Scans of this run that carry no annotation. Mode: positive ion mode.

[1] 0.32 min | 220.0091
+ (<5%): 62.982,84.045,101.023,116.993,130.050,156.066,159.051,202.119. ++ (5-20%): 80.948,82.945,88.997,90.055,90.977,163.054,164.029,177.061,203.053. ++++ (>50%): 162.050.

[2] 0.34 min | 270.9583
+ (<5%): 104.992. ++ (5-20%): 82.945,213.000. +++ (20-50%): 135.003,234.982. ++++ (>50%): 80.948.

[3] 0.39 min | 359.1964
+ (<5%): 85.029,128.123,130.088,135.003,137.091,149.019,160.076,169.986,184.980,243.012,323.177. ++ (5-20%): 80.948,164.921,191.040,253.133. +++ (20-50%): 176.066. ++++ (>50%): 359.197.

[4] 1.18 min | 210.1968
+ (<5%): 55.935,71.061,169.215. ++ (5-20%): 80.948,87.044,125.095,138.028,146.030,151.039,167.155,192.102. ++++ (>50%): 210.197.

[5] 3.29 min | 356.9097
+ (<5%): 61.000,65.945,70.946,89.861. ++ (5-20%): 89.060,195.946,235.137,333.739,340.177. +++ (20-50%): 288.922. ++++ (>50%): 90.977,220.935.

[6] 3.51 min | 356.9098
+ (<5%): 75.980,120.036,158.964,203.850,208.173,209.765,210.960,332.246,353.218. ++ (5-20%): 80.948,91.891. +++ (20-50%): 288.922. ++++ (>50%): 90.977,220.935.

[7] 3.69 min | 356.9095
+ (<5%): 70.944,71.983,80.948,107.086,194.847,228.072,353.426. ++ (5-20%): 288.922. ++++ (>50%): 90.977,220.935.

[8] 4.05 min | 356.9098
+ (<5%): 74.097,80.948,81.088,115.095,230.801,247.198,256.019,272.760,286.081. +++ (20-50%): 288.922. ++++ (>50%): 90.977,220.935.

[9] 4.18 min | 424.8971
++ (5-20%): 80.948,98.008,163.838,197.010,234.912,288.923,313.806,316.876,318.233. ++++ (>50%): 90.977,220.935.

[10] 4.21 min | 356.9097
+ (<5%): 60.974,66.927,80.948,85.973,108.072,118.087,209.051,231.230,249.934. ++ (5-20%): 74.097,288.922. ++++ (>50%): 90.977,220.935.

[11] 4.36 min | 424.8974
+ (<5%): 57.907,71.009,79.956,89.060,96.965,98.053,264.745,365.399. +++ (20-50%): 288.922. ++++ (>50%): 90.977,220.935.

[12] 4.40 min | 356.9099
+ (<5%): 63.078,72.909,84.081,117.066,218.087,323.160. +++ (20-50%): 288.922. ++++ (>50%): 90.977,220.935.

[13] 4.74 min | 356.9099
+ (<5%): 69.920,88.928,91.890,101.060,187.220,236.782,250.273,254.062,319.971. ++ (5-20%): 80.948,91.892. +++ (20-50%): 288.922. ++++ (>50%): 90.977,220.935.

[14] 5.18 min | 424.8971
+ (<5%): 72.052,89.060,110.905,116.896,202.827,238.135. ++ (5-20%): 80.948,91.891. +++ (20-50%): 288.922. ++++ (>50%): 90.977,220.935.

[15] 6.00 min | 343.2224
++ (5-20%): 71.018,80.950,82.945,91.891,105.034,105.907,110.988,174.786,183.188,183.824,197.075,267.053. +++ (20-50%): 80.948,90.977,163.075. ++++ (>50%): 343.222.

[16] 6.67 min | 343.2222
+ (<5%): 64.079,76.992,80.097,89.060. ++ (5-20%): 74.943,82.945,140.069,166.131,179.154,180.159,242.261,255.753,260.879. +++ (20-50%): 62.982,80.948,90.977. ++++ (>50%): 343.223.

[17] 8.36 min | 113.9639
+ (<5%): 69.045,82.014,83.037,90.948,100.006,100.024. ++ (5-20%): 62.024,72.028,72.081,72.937,80.035,91.001,99.006. +++ (20-50%): 90.001. ++++ (>50%): 71.029.

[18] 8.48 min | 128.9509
+ (<5%): 88.953,110.020,111.969. ++ (5-20%): 86.007,96.009. +++ (20-50%): 77.999. ++++ (>50%): 87.004,113.964.

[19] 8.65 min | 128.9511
+ (<5%): 74.097,84.045,84.081,86.956,87.055,105.003,106.963,111.969,118.035. ++ (5-20%): 77.999,86.007,88.953,96.009,97.008,100.024. ++++ (>50%): 87.004,113.964.

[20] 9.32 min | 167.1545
+ (<5%): 120.981,125.987,128.019,143.997. ++ (5-20%): 102.970,167.154. ++++ (>50%): 84.960.

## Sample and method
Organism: Homo sapiens
Instrument: Q Exactive
Study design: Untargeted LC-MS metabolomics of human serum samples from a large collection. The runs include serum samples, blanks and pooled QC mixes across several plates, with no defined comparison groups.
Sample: material: serum
Study: U19 T1000 Serum Untargeted Metabolomics
Keywords: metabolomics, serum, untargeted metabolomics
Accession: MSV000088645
